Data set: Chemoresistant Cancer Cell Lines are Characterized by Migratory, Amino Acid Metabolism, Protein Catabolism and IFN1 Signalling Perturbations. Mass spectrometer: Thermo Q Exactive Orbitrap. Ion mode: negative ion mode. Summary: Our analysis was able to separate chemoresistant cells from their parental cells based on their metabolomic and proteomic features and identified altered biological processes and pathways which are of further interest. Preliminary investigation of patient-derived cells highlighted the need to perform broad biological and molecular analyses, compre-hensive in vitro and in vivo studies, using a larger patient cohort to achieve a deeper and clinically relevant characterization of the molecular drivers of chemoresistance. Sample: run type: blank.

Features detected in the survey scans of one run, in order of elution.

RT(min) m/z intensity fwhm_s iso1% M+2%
20.23 90.9711 5.7e5 44 - -
20.23 382.8179 1.2e5 28 - -
20.25 238.8883 2.1e5 37 - -
20.26 260.8793 2.4e5 33 - -
20.29 326.8509 2.0e5 21 - -
20.29 176.9106 1.2e5 30 - -
20.31 244.9053 2.3e5 34 - -
20.32 432.5551 1.7e5 60 - -
20.34 96.9353 8.0e5 6 - -
20.34 90.9711 6.2e5 6 - -
20.34 218.7928 4.2e5 109 - -
20.34 203.8141 1.2e5 12 - -
20.35 428.5600 1.4e5 43 - -
20.37 204.9129 5.9e5 36 - -
20.37 98.9336 4.7e5 149 - -
20.40 314.6942 2.3e5 69 - -
20.42 96.9353 8.7e5 5 - -
20.42 159.8865 3.0e5 60 - -
20.42 530.4533 2.7e5 49 - -
20.42 310.8770 1.6e5 26 - -
20.42 534.4488 1.2e5 34 - -
20.43 528.4560 2.5e5 46 - -
20.43 532.4508 2.2e5 51 - -
20.43 196.8317 1.6e5 60 - -
20.43 310.6981 1.4e5 17 - -
20.43 302.8474 1.1e5 19 - -
20.45 334.6570 9.4e5 76 - -
20.45 202.1527 5.3e5 501 - -
20.45 95.9800 1.5e5 34 - -
20.46 96.9353 9.0e5 10 - -
20.48 336.6545 3.6e5 65 - -
20.48 312.6965 2.3e5 76 - -
20.48 194.8765 1.5e5 80 - -
20.48 526.4584 1.1e5 48 - -
20.49 90.9711 6.9e5 9 - -
20.51 194.8338 1.2e5 68 - -
20.52 192.8787 2.2e5 152 - -
20.55 188.9390 2.7e5 58 - -
20.55 206.9496 1.2e5 59 - -
20.57 220.9017 2.0e5 91 - -
20.57 262.9069 1.3e5 69 - -
20.60 162.9598 2.2e5 66 - -
20.60 166.9571 2.2e5 68 - -
20.62 122.9673 2.3e5 71 - -
20.63 172.9576 2.4e5 81 - -
20.65 222.9146 3.4e5 90 - -
20.65 316.6914 1.3e5 69 - -
20.66 184.9676 2.8e5 92 - -
20.68 96.9353 7.9e5 6 - -
20.68 228.9314 1.9e5 47 - -
20.69 139.9505 1.7e5 142 - -
20.71 328.6642 5.7e5 71 - -
20.71 161.8843 2.2e5 61 - -
20.71 205.8117 1.2e5 51 - -
20.74 430.5578 1.6e5 65 - -
20.74 222.8987 1.3e5 58 - -
20.79 96.9694 9.0e5 42 - -
20.83 96.9598 1.4e5 28 - -
20.85 90.9711 7.0e5 9 - -
20.90 328.8787 1.3e5 57 - -
20.90 286.8734 1.2e5 65 - -
20.97 96.9353 6.7e5 9 - -
20.97 198.9197 1.2e5 119 - -
21.05 90.9711 6.9e5 13 - -
21.05 156.9429 5.2e5 149 - -
21.05 224.9155 1.7e5 114 - -
21.08 141.9493 1.2e5 97 - -
21.10 96.9354 6.5e5 11 - -
21.15 90.9711 7.3e5 10 - -
21.18 96.9599 1.5e5 23 - -
21.22 137.9537 2.9e5 150 - -
21.40 90.9711 7.3e5 24 - -
21.46 105.9356 8.4e5 8 - -
21.47 96.9271 1.1e5 87 - -
21.60 105.9356 9.0e5 11 - -
21.63 258.8910 1.2e5 146 - -
21.66 90.9711 7.1e5 23 - -
21.66 192.9194 2.3e5 206 - -
21.77 216.8856 1.1e5 191 - -
21.82 158.9437 2.3e5 167 - -
21.98 96.9354 3.6e5 112 - -
22.04 105.9356 8.0e5 10 - -
22.10 216.9278 1.8e5 118 - -
22.17 176.8933 1.6e5 275 - -
22.18 191.0194 2.7e5 178 - -
22.20 118.9513 1.3e5 196 - -
22.23 180.9515 1.5e5 160 - -
22.24 105.9356 7.9e5 10 - -
22.24 94.9927 2.2e5 4 - -
22.26 194.9457 1.8e5 119 - -
22.28 254.8755 1.2e5 124 - -
22.50 94.9928 2.6e5 13 - -
22.51 174.9467 1.4e5 160 - -
22.53 152.9268 2.6e5 274 - -
22.61 94.9927 2.8e5 5 - -
22.62 100.9854 8.4e5 54 - -
22.75 105.9356 7.4e5 12 - -
22.83 101.0241 3.9e5 330 - -
22.88 136.9618 1.2e5 159 - -
23.15 88.0402 1.1e5 113 - -
23.16 90.9711 7.3e5 91 - -
23.32 105.9357 6.8e5 12 - -
23.49 100.9853 7.6e5 34 - -
23.59 101.0241 3.3e5 57 - -
23.70 336.6544 1.4e5 128 - -
23.76 105.9356 6.5e5 21 - -
23.78 94.9928 5.1e5 70 - -
23.91 90.9711 6.7e5 13 - -
23.97 96.9353 2.7e5 120 - -
24.11 100.9854 7.0e5 13 - -
24.16 334.6570 3.2e5 144 - -
24.17 330.6618 4.7e5 139 - -
24.17 328.6642 2.0e5 139 - -
24.21 90.9711 7.0e5 16 - -
24.21 105.9356 6.5e5 10 - -
24.21 332.6594 4.9e5 154 - -
24.27 90.9711 6.8e5 21 - -
24.29 105.9356 6.1e5 7 - -
24.38 100.9854 6.8e5 40 - -
24.40 105.9357 6.2e5 17 - -
24.49 91.0398 1.6e5 273 - -
24.67 90.9711 6.8e5 7 - -
24.71 90.9711 6.4e5 4 - -
24.84 90.9711 6.4e5 7 - -
24.84 105.9356 5.7e5 33 - -
24.98 90.9711 6.5e5 11 - -
25.02 100.9853 5.8e5 6 - -
25.14 134.9609 2.2e5 410 - -
25.21 94.9928 5.8e5 109 - -
25.22 100.9853 6.0e5 32 - -
25.43 105.9356 4.7e5 9 - -
25.68 100.9853 5.6e5 8 - -
25.80 90.9711 7.0e5 40 - -
25.86 118.9333 6.1e5 237 - -
25.86 96.9271 1.1e5 255 - -
25.91 100.9853 5.9e5 18 2 -
25.97 90.9711 7.1e5 12 - -
26.02 105.9356 4.6e5 6 - -
26.19 188.9057 1.5e5 133 - -
26.24 91.0398 2.0e5 100 - -
26.51 96.9353 2.4e5 72 - -
26.62 90.9711 7.6e5 48 - -
26.64 105.9356 5.3e5 34 - -
26.72 100.9853 6.3e5 47 - -
26.99 101.0241 3.1e5 191 - -
26.99 261.1369 1.4e5 6 - -
27.00 210.9311 9.3e5 6 - -
27.00 197.8518 8.3e5 5 - -
27.00 227.7931 7.8e5 7 - -
27.00 154.9471 7.4e5 8 - -
27.00 232.9242 6.9e5 6 - -
27.00 492.5934 6.9e5 6 - -
27.00 195.8547 6.6e5 5 - -
27.00 176.8253 5.5e5 5 - -
27.00 286.9116 5.3e5 6 - -
27.00 383.6969 5.2e5 7 - -
27.00 199.8496 5.2e5 5 - -
27.00 490.5955 5.1e5 6 - -
27.00 385.6951 5.0e5 6 - -
27.00 235.9531 4.5e5 5 - -
27.00 173.9570 3.9e5 9 - -
27.00 176.0713 3.4e5 326 - -
27.00 174.9542 3.0e5 8 - -
27.00 318.7232 3.0e5 7 - -
27.00 98.9666 2.8e5 8 - -
27.00 138.8598 2.8e5 9 - -
27.00 288.9083 2.6e5 4 - -
27.00 209.9336 2.5e5 6 - -
27.00 194.9393 2.3e5 6 - -
27.00 474.6275 2.2e5 10 - -
27.00 488.5982 2.2e5 5 - -
27.00 201.8472 2.1e5 5 - -
27.00 292.8911 1.9e5 6 - -
27.00 139.9173 1.7e5 152 - -
27.00 211.9307 1.5e5 5 - -
27.00 130.9569 1.2e5 6 - -
27.00 175.8274 1.2e5 6 - -
27.00 216.7802 1.2e5 5 - -
27.00 88.0402 1.1e5 132 - -
27.00 233.9238 1.1e5 6 - -
27.02 405.6585 9.3e5 6 - -
27.02 307.7607 7.8e5 7 - -
27.02 399.6649 7.3e5 6 - -
27.02 218.8276 5.9e5 6 - -
27.02 173.8295 4.4e5 6 - -
27.02 310.9010 4.0e5 6 - -
27.02 494.5913 3.7e5 6 - -
27.02 381.6989 2.8e5 6 - -
27.02 407.6560 2.8e5 6 - -
27.02 387.6930 1.9e5 6 - -
27.02 496.5898 1.8e5 5 - -
27.02 342.1340 1.7e5 7 - -
27.02 472.6303 1.6e5 6 - -
27.02 137.0353 1.5e5 10 - -
27.02 476.6261 1.4e5 6 - -
27.02 236.0952 1.3e5 6 - -
27.02 249.0317 1.3e5 7 - -
27.04 484.8785 3.8e5 6 29 24
27.04 121.0405 3.1e5 322 - -
27.04 139.0068 2.8e5 11 - -
27.04 196.8527 2.7e5 6 - -
27.04 91.0398 2.4e5 56 - -
27.04 294.1788 2.4e5 9 - -
27.04 178.8147 2.1e5 7 - -
27.04 198.8506 1.7e5 6 - -
27.04 236.1053 1.7e5 8 - -
27.04 114.0195 1.6e5 11 - -
27.04 100.0038 1.4e5 8 - -
27.04 562.8559 1.4e5 5 - -
27.04 100.0401 1.3e5 144 - -
27.04 96.0088 1.2e5 11 - -
27.04 123.0197 1.2e5 10 - -
27.04 155.9466 1.1e5 7 - -
27.04 213.7837 1.1e5 4 - -
27.04 86.0245 1.1e5 12 - -
27.04 177.0916 1.1e5 14 - -
27.05 171.1387 9.1e5 7 - -
27.05 157.1230 5.3e5 9 15 -
27.05 98.0245 3.8e5 12 - -
27.05 113.0354 3.6e5 10 - -
27.05 414.8748 3.4e5 6 32 -
27.05 194.8552 3.1e5 5 - -
27.05 99.0197 2.5e5 7 - -
27.05 111.0197 2.4e5 10 - -
27.05 474.8418 2.0e5 5 - -
27.05 180.0332 2.0e5 7 - -
27.05 149.0603 1.8e5 7 - -
27.05 129.0303 1.4e5 9 - -
27.05 277.1439 1.3e5 8 - -
27.05 313.2379 1.2e5 12 - -
27.05 164.0462 1.1e5 8 - -
27.07 390.6992 8.5e5 6 - -
27.07 483.6278 6.9e5 6 - -
27.07 481.6297 6.1e5 6 - -
27.07 396.6930 5.7e5 6 - -
27.07 348.9115 5.1e5 5 - -
27.07 234.9128 3.9e5 5 - -
27.07 330.9008 3.9e5 5 - -
27.07 121.0293 3.7e5 19 - -
27.07 198.9541 3.7e5 11 - -
27.07 485.6256 2.9e5 6 - -
27.07 479.6317 2.9e5 5 - -
27.07 426.8881 2.9e5 6 - -
27.07 148.9176 2.7e5 12 - -
27.07 572.5605 2.4e5 7 - -
27.07 335.9015 2.1e5 6 - -
27.07 241.1805 2.1e5 23 - -
27.07 294.1343 2.1e5 7 - -
27.07 570.5621 2.1e5 5 - -
27.07 270.9343 1.9e5 6 - -
27.07 108.0201 1.8e5 10 - -
27.07 113.0242 1.7e5 177 - -
27.07 574.5592 1.7e5 5 - -
27.07 170.1307 1.6e5 4 - -
27.07 312.8895 1.6e5 4 - -
27.07 124.0401 1.5e5 18 - -
27.07 215.1647 1.4e5 5 - -
27.07 396.8647 1.3e5 5 - -
27.07 277.9300 1.2e5 7 - -
27.07 487.6236 1.2e5 5 - -
27.07 229.1803 1.2e5 6 - -
27.08 336.8977 9.3e5 7 23 -
27.08 252.9237 8.0e5 7 - -
27.08 276.9311 7.3e5 6 - -
27.08 185.1543 6.3e5 7 17 -
27.08 258.9206 4.6e5 6 - -
27.08 255.1964 2.7e5 40 - -
27.08 372.9139 2.6e5 6 - -
27.08 356.8971 2.5e5 6 - -
27.08 275.9345 1.6e5 6 - -
27.08 134.9728 1.6e5 9 - -
27.08 114.9270 1.5e5 6 - -
27.08 257.9241 1.5e5 5 - -
27.08 152.0462 1.5e5 10 - -
27.08 127.9478 1.4e5 9 - -
27.08 184.1467 1.3e5 6 - -
27.08 126.0306 1.2e5 15 - -
27.08 183.1386 1.2e5 23 - -
27.08 214.9260 1.1e5 9 - -
27.10 132.9291 8.5e5 38 - -
27.10 109.0404 6.0e5 10 - -
27.10 136.0514 5.5e5 11 - -
27.10 155.9966 4.7e5 7 - -
27.10 97.0404 3.6e5 8 - -
27.10 122.0358 2.9e5 9 - -
27.10 138.9701 2.8e5 6 - -
27.10 288.0572 2.7e5 9 - -
27.10 329.9236 2.6e5 8 - -
27.10 107.0248 2.5e5 9 - -
27.10 115.0509 2.4e5 7 - -
27.10 104.9998 2.2e5 8 - -
27.10 138.9872 2.2e5 6 - -
27.10 125.0353 2.2e5 12 - -
27.10 232.9365 2.1e5 10 - -
27.10 148.0513 2.0e5 9 - -
27.10 308.0721 1.8e5 8 - -
27.10 114.9443 1.8e5 10 - -
27.10 330.9198 1.7e5 5 - -
27.10 278.9190 1.7e5 6 - -
27.10 121.0514 1.6e5 6 - -
27.10 110.0357 1.6e5 8 - -
27.10 134.0357 1.4e5 9 - -
27.10 311.2221 1.4e5 10 - -
27.10 127.9779 1.4e5 6 - -
27.10 140.9858 1.3e5 7 - -
27.10 91.0300 1.2e5 9 - -
27.10 252.9445 1.2e5 4 - -
27.10 314.8833 1.2e5 5 - -
27.10 127.0510 1.2e5 11 - -
27.10 177.1386 1.1e5 6 - -
27.11 408.8913 5.8e5 5 - -
27.11 104.9278 3.9e5 10 - -
27.11 94.9706 2.3e5 7 - -
27.11 114.9507 1.9e5 6 - -
27.11 92.0252 1.8e5 8 - -
27.11 124.0513 1.8e5 8 - -
27.11 140.0462 1.6e5 11 - -
27.11 123.9461 1.6e5 6 - -
27.11 103.0146 1.3e5 15 - -
27.11 163.0621 1.2e5 6 - -
27.11 176.8932 1.1e5 4 - -
27.13 308.0568 8.2e5 13 - -
27.13 106.0408 4.7e5 8 - -
27.13 194.9459 4.2e5 8 - -
27.13 366.9893 3.9e5 15 - -
27.13 176.9356 2.4e5 8 - -
27.13 377.1411 1.6e5 6 - -
27.13 251.9467 1.6e5 9 - -
27.13 404.0521 1.6e5 7 - -
27.13 150.9157 1.3e5 12 - -
27.13 312.9035 1.2e5 9 - -
27.13 111.0561 1.2e5 12 - -
27.13 132.0564 1.2e5 6 - -
27.14 191.0193 6.3e5 15 - -
27.14 154.9594 4.7e5 11 - -
27.14 368.9878 2.3e5 14 - -
27.14 106.9260 1.5e5 12 - -
27.14 180.9516 1.3e5 5 - -
27.16 152.5343 5.4e5 11 - -
27.16 156.9484 3.2e5 16 - -
27.16 272.0885 1.5e5 7 - -
27.16 234.9253 1.5e5 6 - -
27.17 367.9959 5.0e5 20 - -
27.17 183.4952 2.4e5 10 - -
27.17 210.0799 2.0e5 10 - -
27.19 197.0006 5.7e5 13 - -
27.19 330.9141 2.2e5 7 - -
27.19 87.0450 1.4e5 14 - -
27.19 114.9273 1.4e5 5 - -
27.20 185.1053 3.7e5 25 - -
27.20 369.9924 2.5e5 27 - -
27.20 138.9825 2.3e5 28 - -
27.20 494.8671 2.0e5 15 - -
27.20 381.2278 1.2e5 5 - -
27.22 168.0498 6.2e5 34 - -
27.22 287.2415 2.7e5 25 - -
27.22 154.9720 1.7e5 12 - -
27.22 247.1364 1.2e5 18 - -
27.22 117.9313 1.2e5 16 - -
27.22 168.0572 1.2e5 16 - -
27.22 143.0710 1.2e5 9 - -
27.24 115.9330 2.8e5 16 - -
27.24 230.1543 2.6e5 13 - -
27.24 285.2703 1.8e5 5 - -
27.24 156.0662 1.2e5 7 - -
27.25 315.2533 2.6e5 12 - -
27.25 114.9213 1.9e5 8 - -
27.25 131.0347 1.6e5 14 - -
27.25 169.8491 1.4e5 10 - -
27.25 154.9419 1.2e5 8 - -
27.27 220.1463 6.5e5 28 - -
27.27 490.8732 5.6e5 27 - -
27.27 145.1230 4.0e5 24 - -
27.27 271.1659 2.1e5 11 - -
27.27 115.0398 2.0e5 116 - -
27.27 135.9447 1.9e5 6 - -
27.27 395.0078 1.8e5 16 - -
27.27 221.0815 1.4e5 10 - -
27.27 252.1390 1.4e5 10 - -
27.27 253.1434 1.3e5 15 - -
27.28 775.4722 7.5e5 30 - -
27.28 269.2117 7.0e5 36 23 -
27.28 120.9720 6.6e5 21 - -
27.28 492.8698 4.6e5 28 - -
27.28 243.1959 3.5e5 42 - -
27.28 476.6599 3.3e5 16 - -
27.28 197.9996 3.2e5 14 - -
27.28 170.1185 2.1e5 8 - -
27.28 453.2993 1.8e5 13 - -
27.28 194.1545 1.7e5 14 - -
27.28 123.9063 1.3e5 11 - -
27.30 137.0240 6.5e5 15 - -
27.30 298.7956 4.1e5 17 - -
27.30 488.8760 2.9e5 29 - -
27.30 287.1786 2.4e5 11 - -
27.30 115.0762 1.6e5 42 - -
27.30 209.1542 1.5e5 17 - -
27.31 236.1734 3.3e5 21 - -
27.31 271.0954 2.0e5 32 - -
27.31 323.1369 1.7e5 26 - -
